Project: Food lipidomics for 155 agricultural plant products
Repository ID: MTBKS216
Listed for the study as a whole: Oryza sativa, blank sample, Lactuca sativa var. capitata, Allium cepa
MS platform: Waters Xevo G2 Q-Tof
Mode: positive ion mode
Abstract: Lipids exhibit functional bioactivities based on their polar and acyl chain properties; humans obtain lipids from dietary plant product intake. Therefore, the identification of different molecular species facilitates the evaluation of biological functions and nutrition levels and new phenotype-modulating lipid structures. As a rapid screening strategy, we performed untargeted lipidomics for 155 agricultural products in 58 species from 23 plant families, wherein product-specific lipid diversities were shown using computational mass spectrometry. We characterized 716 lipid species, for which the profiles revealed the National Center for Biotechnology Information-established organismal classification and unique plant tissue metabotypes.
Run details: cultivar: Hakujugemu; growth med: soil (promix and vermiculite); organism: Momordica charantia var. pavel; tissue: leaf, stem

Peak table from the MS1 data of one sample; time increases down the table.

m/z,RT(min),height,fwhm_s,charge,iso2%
917.770,7.28,7.9e2,4,-,-
183.152,7.28,5.7e2,3,-,-
916.036,7.28,3.6e2,6,-,-
553.435,7.29,6.6e2,3,-,-
395.367,7.29,4.9e2,3,-,-
1417.982,7.29,4.4e2,3,-,-
835.789,7.30,4.5e2,3,1,-
1022.300,7.30,3.4e2,2,-,-
984.838,7.30,3.3e2,4,-,-
956.806,7.31,9.2e2,2,-,-
758.553,7.31,5.4e2,2,-,-
862.622,7.31,5.1e2,5,1,-
884.754,7.31,4.5e2,3,-,-
1468.017,7.31,4.0e2,2,1,-
878.731,7.31,1.5e3,5,-,-
169.132,7.31,1.1e3,3,-,-
758.573,7.31,6.4e2,3,-,-
882.750,7.32,1.5e3,6,-,-
651.403,7.32,1.1e3,7,1,93
870.632,7.32,6.8e2,1,-,-
171.148,7.32,5.7e2,3,-,-
427.375,7.32,4.8e2,14,-,-
534.426,7.32,4.7e2,5,-,-
1466.996,7.32,4.2e2,2,-,-
151.126,7.32,3.8e2,15,-,-
563.538,7.32,1.1e3,6,-,-
691.510,7.32,5.7e2,6,-,-
920.717,7.32,5.7e2,2,-,-
392.286,7.32,5.6e2,4,-,-
156.140,7.32,4.9e2,5,-,-
862.610,7.32,4.8e2,1,-,-
843.709,7.32,4.2e2,4,-,-
756.553,7.32,1.4e3,23,-,-
881.740,7.32,1.2e3,5,-,-
893.555,7.32,8.0e2,5,-,-
689.490,7.32,7.7e2,21,-,-
873.599,7.32,6.1e2,5,-,-
695.454,7.32,5.7e2,6,-,-
916.054,7.32,5.2e2,2,-,-
845.673,7.32,5.2e2,4,-,-
